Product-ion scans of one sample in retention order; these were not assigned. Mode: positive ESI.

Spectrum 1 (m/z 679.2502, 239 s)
- main peaks (> 20 %): 337.1050, 365.1349, 366.1402
- other peaks (≤ 20 %): 335.1807, 338.1032, 339.1438, 365.0580, 367.2076, 397.1805

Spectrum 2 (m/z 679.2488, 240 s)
- main peaks (> 20 %): 337.1053, 365.1352
- other peaks (≤ 20 %): 338.0839, 338.1082, 363.1945, 365.0680, 365.1931, 366.1051, 366.1408, 367.1295

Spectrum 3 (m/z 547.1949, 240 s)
- main peaks (> 20 %): 233.0817, 337.1070, 338.1177
- other peaks (≤ 20 %): 199.0718, 234.0819, 305.1575, 337.0226, 337.0551, 365.1464, 545.2802

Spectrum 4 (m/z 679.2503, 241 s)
- main peaks (> 20 %): 337.1041, 365.1325
- other peaks (≤ 20 %): 243.0992, 365.0746, 365.2004, 366.1371, 367.1479, 367.2119

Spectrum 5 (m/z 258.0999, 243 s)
- main peaks (> 20 %): 163.0734, 164.0803, 176.0758, 197.0091, 215.0339, 240.1382
- other peaks (≤ 20 %): 160.9838, 215.0043, 241.1611, 247.0780

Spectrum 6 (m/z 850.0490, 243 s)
- main peaks (> 20 %): 808.0049, 809.0006, 850.0400
- other peaks (≤ 20 %): 175.9880, 337.1673, 461.9933, 472.9548, 675.8333, 675.9639, 807.8535

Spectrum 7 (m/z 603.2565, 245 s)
- main peaks (> 20 %): 261.1112, 365.1336, 366.1377
- other peaks (≤ 20 %): 217.1265, 262.1114, 337.1064, 363.1734, 365.0622, 365.1933, 583.3735

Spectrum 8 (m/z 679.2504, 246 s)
- main peaks (> 20 %): 337.1063, 365.1357, 366.1373
- other peaks (≤ 20 %): 317.1070, 337.0553, 338.0985, 365.0296, 366.0966, 367.1933, 385.2145

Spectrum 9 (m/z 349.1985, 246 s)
- main peaks (> 20 %): 101.0592, 107.0875, 141.0842, 165.0849, 183.0988, 187.1398, 207.0520, 293.2327, 349.1942
- other peaks (≤ 20 %): 347.1483

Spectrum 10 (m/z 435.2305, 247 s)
- main peaks (> 20 %): 87.0428, 176.1022, 218.1009, 225.1104, 239.0900, 249.1557, 347.1816, 399.2215, 401.2158, 433.2530

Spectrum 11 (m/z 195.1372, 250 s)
- main peaks (> 20 %): 107.0887, 133.1035, 149.1314, 195.1346
- other peaks (≤ 20 %): 79.0544, 124.1185, 135.1158, 139.1095, 151.1128, 159.1183

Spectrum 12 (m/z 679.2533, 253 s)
- main peaks (> 20 %): 337.1046, 365.1350, 366.1431
- other peaks (≤ 20 %): 257.1202, 338.1108, 365.0647, 597.9620

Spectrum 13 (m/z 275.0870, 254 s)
- main peaks (> 20 %): 275.0840
- other peaks (≤ 20 %): 141.0892, 183.1275, 185.0847, 187.0719, 214.1777, 229.9945, 257.1495

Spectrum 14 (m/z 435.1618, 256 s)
- main peaks (> 20 %): 435.1612
- other peaks (≤ 20 %): 179.1377, 208.1002, 227.1278, 268.0536, 317.1372, 377.1514, 378.1382, 433.2082, 433.2457

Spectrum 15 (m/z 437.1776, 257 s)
- main peaks (> 20 %): 126.0279, 175.1102, 226.0945, 228.1290, 245.1165, 377.1463, 416.2319, 435.1566, 435.1948, 435.2468

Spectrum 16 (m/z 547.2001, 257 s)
- main peaks (> 20 %): 337.1057
- other peaks (≤ 20 %): 197.1353, 233.0558, 233.0795, 247.1060, 253.1757, 267.1644, 337.0619, 338.1113, 389.1767

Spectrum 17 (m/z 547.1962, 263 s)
- main peaks (> 20 %): 337.1027
- other peaks (≤ 20 %): 233.0725, 254.0882, 337.0175, 337.0512, 338.0740, 338.1067, 510.2725, 545.2875, 547.1959

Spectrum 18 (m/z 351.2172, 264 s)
- main peaks (> 20 %): 189.0367, 192.1766, 236.0788, 238.0566, 253.1239, 285.0935, 287.1697, 333.1577, 334.2001, 334.3048

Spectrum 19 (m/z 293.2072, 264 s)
- main peaks (> 20 %): 119.0691, 127.0706, 139.0713, 175.0717, 187.1538, 205.1205, 219.1303, 231.1632, 265.1010, 275.1048

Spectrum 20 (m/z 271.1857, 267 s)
- main peaks (> 20 %): 93.0606, 107.0834, 133.0882, 211.1196, 211.1628, 212.0962, 225.1826, 251.2138, 253.2127, 271.1851

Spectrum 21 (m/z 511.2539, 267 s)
- main peaks (> 20 %): 95.0235, 99.0787, 165.0885, 207.1434, 222.0990, 286.1248, 296.1997, 323.1820, 371.2596, 511.2576

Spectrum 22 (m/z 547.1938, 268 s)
- main peaks (> 20 %): 337.1024, 338.0921
- other peaks (≤ 20 %): 163.1095, 217.1856, 233.0751, 235.2168, 271.0568, 275.1635, 287.2214, 518.2126

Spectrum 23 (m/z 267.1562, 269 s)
- main peaks (> 20 %): 109.0930, 122.0926, 127.1099, 231.1320, 243.0094, 249.0585, 249.1412, 250.2124, 251.1955, 265.1682

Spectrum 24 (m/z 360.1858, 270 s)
- main peaks (> 20 %): 163.0740
- other peaks (≤ 20 %): 105.0320, 129.0868, 188.0969, 195.0677, 207.1412, 219.1173, 305.1421, 323.2121, 341.1945

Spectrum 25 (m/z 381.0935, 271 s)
- main peaks (> 20 %): 137.0930, 141.0924, 157.0822, 167.1501, 179.1480, 233.0771, 360.2339, 379.1343, 379.2089, 381.0933

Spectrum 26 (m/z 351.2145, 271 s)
- main peaks (> 20 %): 99.0455, 133.0886, 179.1121, 351.2116
- other peaks (≤ 20 %): 95.0872, 107.0850, 169.0838, 169.1205, 182.0839, 349.1130

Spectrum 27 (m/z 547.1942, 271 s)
- main peaks (> 20 %): 233.0827, 337.1031
- other peaks (≤ 20 %): 233.0569, 234.0819, 267.1541, 338.0956, 339.1280, 365.1509, 531.2991, 545.2775

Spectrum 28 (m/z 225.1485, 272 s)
- main peaks (> 20 %): 98.0333, 147.1181, 167.0838, 167.1164, 169.1092, 171.8351, 202.9454, 220.9906

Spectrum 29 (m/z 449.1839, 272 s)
- main peaks (> 20 %): 97.1005, 163.0658, 183.0902, 189.1076, 219.1615, 247.0965, 271.1939, 331.1914, 429.2186, 447.2854

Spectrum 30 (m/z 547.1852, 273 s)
- main peaks (> 20 %): 337.1010, 338.1067
- other peaks (≤ 20 %): 163.0682, 166.0599, 233.0497, 233.0844, 267.1889, 335.1768, 338.0452, 545.3475

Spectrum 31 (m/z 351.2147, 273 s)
- main peaks (> 20 %): 349.1710, 349.1982, 351.2124
- other peaks (≤ 20 %): 181.0835, 232.0657, 257.2203, 311.1368, 314.2238, 327.9606, 332.3359

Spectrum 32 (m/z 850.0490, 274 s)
- main peaks (> 20 %): 807.9997, 850.0511
- other peaks (≤ 20 %): 131.0853, 241.2147, 627.9144, 675.9371, 675.9852, 808.9340, 808.9794, 810.0161

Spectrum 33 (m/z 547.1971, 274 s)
- main peaks (> 20 %): 233.0378, 233.0808, 337.1053, 338.1243
- other peaks (≤ 20 %): 234.1297, 261.1840, 277.1390, 339.1027, 526.1831, 544.2911

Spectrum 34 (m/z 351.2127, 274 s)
- main peaks (> 20 %): 185.1214, 193.0946, 349.1909, 351.2099
- other peaks (≤ 20 %): 98.0706, 121.0678, 123.0381, 151.0989, 167.0611, 334.1837

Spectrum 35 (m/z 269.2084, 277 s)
- main peaks (> 20 %): 233.2004, 251.1963, 252.2005
- other peaks (≤ 20 %): 97.0577, 107.0753, 125.0391, 125.0913, 165.0658, 197.0473, 267.1449

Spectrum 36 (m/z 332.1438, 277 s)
- main peaks (> 20 %): 149.0606, 165.0545
- other peaks (≤ 20 %): 120.9988, 121.0297, 150.0600, 166.0562

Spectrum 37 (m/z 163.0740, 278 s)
- main peaks (> 20 %): 163.0712
- other peaks (≤ 20 %): 105.0333, 105.1047, 140.9836

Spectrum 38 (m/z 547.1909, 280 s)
- main peaks (> 20 %): 233.0794, 337.1076, 338.1082
- other peaks (≤ 20 %): 209.1311, 357.1805, 475.2726, 499.2312, 518.9756, 545.2023, 545.3594

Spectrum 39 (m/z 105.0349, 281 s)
- main peaks (> 20 %): 105.0329
- other peaks (≤ 20 %): 105.0658

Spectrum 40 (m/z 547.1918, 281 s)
- main peaks (> 20 %): 337.1062, 338.1017
- other peaks (≤ 20 %): 131.9805, 337.0515, 349.1682, 368.2389, 392.1789, 446.2311, 463.1279, 545.2597

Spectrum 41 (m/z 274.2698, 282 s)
- main peaks (> 20 %): 274.2730
- other peaks (≤ 20 %): 106.0565, 115.0840, 127.0087, 193.0648, 225.1330, 229.1556, 229.1842, 256.2599, 272.2727

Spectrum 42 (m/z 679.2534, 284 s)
- main peaks (> 20 %): 337.1089, 365.1320
- other peaks (≤ 20 %): 227.1254, 338.0975, 365.1897, 365.2322, 366.1352, 367.1202, 367.2071

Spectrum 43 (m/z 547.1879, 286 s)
- main peaks (> 20 %): 337.1043, 545.3259
- other peaks (≤ 20 %): 91.0586, 233.0769, 336.9759, 338.0984, 345.2005, 359.2047, 373.2245, 529.2877

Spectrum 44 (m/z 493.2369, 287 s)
- main peaks (> 20 %): 493.2348
- other peaks (≤ 20 %): 91.0575, 105.0714, 153.0851, 201.0529, 216.1640, 261.0598, 292.2779, 293.2142, 296.2607

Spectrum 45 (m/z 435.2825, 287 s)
- main peaks (> 20 %): 139.0476, 198.1902, 225.0837, 227.1164, 262.1200, 347.1489, 411.1833, 417.2682, 433.2469, 433.3029

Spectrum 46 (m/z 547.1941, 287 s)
- main peaks (> 20 %): 189.1125, 337.0970, 338.1125
- other peaks (≤ 20 %): 233.0817, 258.1693, 361.1813, 375.2155, 387.1999, 529.2943, 531.2405

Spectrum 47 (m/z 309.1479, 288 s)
- main peaks (> 20 %): 267.0980, 273.1871, 309.1495
- other peaks (≤ 20 %): 137.0626, 162.0687, 191.1054, 223.1394, 256.1087, 258.8578, 277.1267

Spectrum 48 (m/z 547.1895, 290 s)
- main peaks (> 20 %): 233.0730, 337.1086, 338.1107
- other peaks (≤ 20 %): 222.1195, 335.1987, 337.0420, 401.2034, 426.1636, 512.3460, 545.3553

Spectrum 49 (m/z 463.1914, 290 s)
- main peaks (> 20 %): 463.1965
- other peaks (≤ 20 %): 217.1285, 255.1478, 280.1722, 333.1501, 443.2590, 444.2857, 447.2559, 460.3159, 461.2800

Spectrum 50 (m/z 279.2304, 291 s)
- main peaks (> 20 %): 107.0842, 261.2186, 279.2274
- other peaks (≤ 20 %): 81.0656, 109.0658, 120.0900, 135.1125, 191.1531, 263.1973, 277.2686

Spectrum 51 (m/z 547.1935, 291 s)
- main peaks (> 20 %): 233.0771, 337.1049, 338.1082
- other peaks (≤ 20 %): 216.1846, 234.0802, 261.1145, 337.0323, 337.2335, 510.2724, 545.3435

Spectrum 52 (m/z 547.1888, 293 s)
- main peaks (> 20 %): 233.0835, 337.1010, 338.0992, 545.3511
- other peaks (≤ 20 %): 87.0117, 130.0696, 167.0766, 336.9930, 339.1802, 545.2906

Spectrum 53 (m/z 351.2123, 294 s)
- main peaks (> 20 %): 349.2036, 351.2123
- other peaks (≤ 20 %): 149.0676, 163.1409, 184.0331, 283.0649, 291.1668, 309.1544, 345.0108, 349.1701

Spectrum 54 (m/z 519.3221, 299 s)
- main peaks (> 20 %): 160.1017, 163.1124, 183.1245, 221.1070, 223.1412, 272.2169, 313.1350, 337.0952, 359.2183, 517.3267

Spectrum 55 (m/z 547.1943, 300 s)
- main peaks (> 20 %): 337.1040
- other peaks (≤ 20 %): 217.1457, 233.0481, 269.0297, 338.0883, 338.1147, 376.2323, 471.2038, 545.3208, 545.3586

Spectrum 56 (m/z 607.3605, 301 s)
- main peaks (> 20 %): 607.3636
- other peaks (≤ 20 %): 140.9856, 184.0755, 273.1618, 288.1549, 337.2350, 340.2148, 365.1196, 366.1290, 605.3735

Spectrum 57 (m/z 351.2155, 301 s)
- main peaks (> 20 %): 151.0982, 171.1347, 219.0840, 243.1687, 267.0456, 304.1875, 307.0128, 333.1909, 349.1985, 349.2878

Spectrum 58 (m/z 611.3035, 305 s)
- main peaks (> 20 %): 337.0493, 337.1547, 338.1014, 357.2198, 371.2088, 460.2423, 595.3529, 609.2928, 609.3314, 611.2951

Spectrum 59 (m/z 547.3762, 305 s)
- main peaks (> 20 %): 233.0779, 337.1058, 338.0968, 545.3522
- other peaks (≤ 20 %): 223.9904, 245.1542, 279.1551, 337.0588, 501.2543, 509.2815

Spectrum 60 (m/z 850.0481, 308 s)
- main peaks (> 20 %): 807.9160, 807.9937
- other peaks (≤ 20 %): 198.1014, 205.1308, 431.8884, 461.0201, 675.9899, 807.7821, 808.9681, 809.0160

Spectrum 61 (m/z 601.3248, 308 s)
- main peaks (> 20 %): 227.1193, 231.1033, 261.1012, 337.1108, 365.1212, 397.2179, 413.2053, 598.3229, 599.3444
- other peaks (≤ 20 %): 366.1497

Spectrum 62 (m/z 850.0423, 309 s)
- main peaks (> 20 %): 807.9224, 807.9906, 808.9939, 850.0455
- other peaks (≤ 20 %): 237.9694, 324.9169, 451.9368, 563.9753, 675.9818, 808.9353

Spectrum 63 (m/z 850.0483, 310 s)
- main peaks (> 20 %): 807.9897
- other peaks (≤ 20 %): 319.9293, 398.2047, 407.2111, 543.9658, 567.2914, 675.9927, 807.8756, 808.9752, 809.0041

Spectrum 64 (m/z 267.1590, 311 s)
- main peaks (> 20 %): 95.0468, 125.0934, 151.0399, 153.0891, 155.0916, 183.1712, 239.1463, 248.1968, 249.1493, 251.1988

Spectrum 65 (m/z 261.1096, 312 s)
- main peaks (> 20 %): 261.1114
- other peaks (≤ 20 %): 216.0598

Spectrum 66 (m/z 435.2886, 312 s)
- main peaks (> 20 %): 119.0886, 120.0645, 120.0925, 166.0519, 245.1369, 419.3253, 433.2580, 435.2863
- other peaks (≤ 20 %): 199.0991, 207.1822

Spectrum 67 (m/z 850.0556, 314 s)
- main peaks (> 20 %): 437.1919, 438.1937, 807.8777, 808.0074, 809.0082
- other peaks (≤ 20 %): 333.2297, 537.3022, 635.9618, 675.9865, 808.9329

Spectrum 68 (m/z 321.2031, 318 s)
- main peaks (> 20 %): 261.2229, 319.3020, 321.2003
- other peaks (≤ 20 %): 137.0527, 159.1136, 175.0807, 259.1587, 271.2156, 283.2803, 301.2993

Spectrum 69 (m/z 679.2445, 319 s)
- main peaks (> 20 %): 337.0968, 365.1320, 366.1380
- other peaks (≤ 20 %): 335.2031, 337.2283, 338.1135, 365.1952, 367.1361

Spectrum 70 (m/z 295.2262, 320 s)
- main peaks (> 20 %): 99.0834, 189.1108, 277.2123
- other peaks (≤ 20 %): 135.1081, 147.1171, 159.1147, 190.1165, 231.2045, 249.1910, 277.1625

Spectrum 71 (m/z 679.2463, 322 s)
- main peaks (> 20 %): 337.1043, 365.1325, 366.1361
- other peaks (≤ 20 %): 335.2186, 337.2336, 338.1026, 365.0535, 367.1913, 367.2190, 677.4443

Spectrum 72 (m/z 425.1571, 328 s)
- main peaks (> 20 %): 128.1047, 148.0531, 185.1363, 189.1180, 218.1619, 276.8519, 331.2812, 400.0735, 423.2000, 423.2784

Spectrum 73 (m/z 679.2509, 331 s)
- main peaks (> 20 %): 337.1028, 365.1349
- other peaks (≤ 20 %): 338.1107, 365.0609, 366.1403

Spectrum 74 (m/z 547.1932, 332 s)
- main peaks (> 20 %): 337.1032
- other peaks (≤ 20 %): 149.0601, 233.0848, 313.0926, 338.0820, 338.1099, 529.3465, 545.3066, 545.3595, 547.1911

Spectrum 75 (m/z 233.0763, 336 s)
- main peaks (> 20 %): 233.0767
- other peaks (≤ 20 %): 139.1411, 173.0259, 197.0428, 211.0638, 214.1551, 217.1950, 229.0565

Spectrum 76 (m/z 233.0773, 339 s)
- main peaks (> 20 %): 233.0788
- other peaks (≤ 20 %): 217.1615

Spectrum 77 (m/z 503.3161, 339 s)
- main peaks (> 20 %): 503.3177
- other peaks (≤ 20 %): 163.0777, 179.1371, 249.1122, 263.2223, 345.2035, 371.1868, 441.3214, 459.3495, 501.2278

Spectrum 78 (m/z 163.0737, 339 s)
- main peaks (> 20 %): 105.0366, 163.0720
- other peaks (≤ 20 %): 106.0343, 107.0892, 121.1010

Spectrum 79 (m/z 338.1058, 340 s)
- main peaks (> 20 %): 338.1069
- other peaks (≤ 20 %): 95.0510, 153.0754, 175.1112, 225.1303, 245.0671, 321.1089, 321.2150, 332.2014, 336.2261

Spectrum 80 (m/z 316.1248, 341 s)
- main peaks (> 20 %): 149.0592
- other peaks (≤ 20 %): 105.0333, 150.0626, 279.2332, 280.2321, 297.2480

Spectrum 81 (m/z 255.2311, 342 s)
- main peaks (> 20 %): 97.0610, 111.0751, 157.1582, 163.1436, 171.1435, 177.1534, 185.1570, 219.2061, 237.2193, 238.2252

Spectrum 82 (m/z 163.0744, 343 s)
- main peaks (> 20 %): 163.0776
- other peaks (≤ 20 %): 89.6316, 105.0351

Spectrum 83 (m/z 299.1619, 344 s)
- main peaks (> 20 %): 299.1581
- other peaks (≤ 20 %): 155.1419, 165.0976, 181.1570, 207.2208, 239.1909, 243.0986, 257.2404, 279.2265, 297.2067

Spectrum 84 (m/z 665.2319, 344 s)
- main peaks (> 20 %): 337.1040, 351.1169, 352.1274
- other peaks (≤ 20 %): 337.2269, 338.1002, 663.3344

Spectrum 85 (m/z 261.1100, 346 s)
- main peaks (> 20 %): 261.1109
- other peaks (≤ 20 %): 107.0848, 173.0463, 227.1675, 241.1391, 259.2782

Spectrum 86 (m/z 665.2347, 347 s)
- main peaks (> 20 %): 337.1062, 351.1238
- other peaks (≤ 20 %): 258.1587, 307.1989, 338.1053, 351.0497, 352.0634, 352.1273, 366.1358, 663.4360

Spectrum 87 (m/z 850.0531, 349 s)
- main peaks (> 20 %): 365.1228, 675.9261, 675.9982, 807.8459, 807.9758, 808.0189, 809.0069, 850.0480
- other peaks (≤ 20 %): 342.9184, 808.9639

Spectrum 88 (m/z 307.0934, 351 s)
- main peaks (> 20 %): 307.0898
- other peaks (≤ 20 %): 105.0344, 150.0558, 163.0685, 194.0177, 255.1504, 265.0110, 271.2097, 291.1815, 305.1505

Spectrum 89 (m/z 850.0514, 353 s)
- main peaks (> 20 %): 808.0007, 850.0491
- other peaks (≤ 20 %): 113.0553, 185.1292, 369.2105, 448.3242, 491.1389, 533.3410, 675.9725, 808.9816

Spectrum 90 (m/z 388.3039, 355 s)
- main peaks (> 20 %): 134.0563, 163.1389, 168.0568, 174.9328, 269.2486, 273.2133, 286.1618, 313.1709, 326.2674, 349.1947

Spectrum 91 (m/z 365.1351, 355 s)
- main peaks (> 20 %): 365.1313
- other peaks (≤ 20 %): 187.1463, 265.2562, 279.2055, 309.1777, 322.1880, 327.1946, 345.2015, 347.2552, 363.1336

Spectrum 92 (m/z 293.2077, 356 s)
- main peaks (> 20 %): 293.2064
- other peaks (≤ 20 %): 149.1196, 150.1970, 151.1108, 161.0985, 182.0523, 207.1302, 241.1902, 247.1902, 291.1968

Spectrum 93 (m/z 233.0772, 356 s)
- main peaks (> 20 %): 179.1029, 215.1073
- other peaks (≤ 20 %): 170.1467, 211.2599

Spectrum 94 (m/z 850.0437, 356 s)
- main peaks (> 20 %): 807.9968, 850.0363
- other peaks (≤ 20 %): 175.9791, 368.1066, 543.9557, 675.9761, 807.8661, 808.9376, 809.0061, 810.0021

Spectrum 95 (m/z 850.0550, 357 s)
- main peaks (> 20 %): 808.0004, 809.0085, 850.0511
- other peaks (≤ 20 %): 249.9080, 317.1624, 365.1457, 505.2670, 543.9629, 675.9708, 810.0222

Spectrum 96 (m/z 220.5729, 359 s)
- main peaks (> 20 %): 111.0296, 148.9519, 161.0906, 165.0328, 165.0520, 166.0416, 175.1160, 180.1134, 194.9782, 196.9558

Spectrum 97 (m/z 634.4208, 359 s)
- main peaks (> 20 %): 365.1332, 366.1289
- other peaks (≤ 20 %): 163.0610, 291.1169, 337.1137, 454.3082, 454.3466, 455.3622, 472.3605, 474.3906

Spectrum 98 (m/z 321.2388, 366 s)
- main peaks (> 20 %): 321.2364
- other peaks (≤ 20 %): 157.1219, 179.1365, 197.0979, 221.1964, 261.1767, 263.2294, 264.9435, 315.1291, 319.2277

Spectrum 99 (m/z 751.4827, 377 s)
- main peaks (> 20 %): 124.0826, 291.2359, 387.2277, 397.2513, 405.2479, 441.2671, 749.3490, 749.4346, 749.4861, 749.9272

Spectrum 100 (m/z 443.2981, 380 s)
- main peaks (> 20 %): 443.2989
- other peaks (≤ 20 %): 128.0707, 143.1103, 165.0934, 219.2136, 233.0878, 285.2067, 333.2226, 424.3572, 441.3109

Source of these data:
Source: Homo sapiens
Mass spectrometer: maXis
Method: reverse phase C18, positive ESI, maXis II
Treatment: decomposition of donor body outdoors
Clinical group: deceased
Extract: 80% methanol
Material: skin swab
Data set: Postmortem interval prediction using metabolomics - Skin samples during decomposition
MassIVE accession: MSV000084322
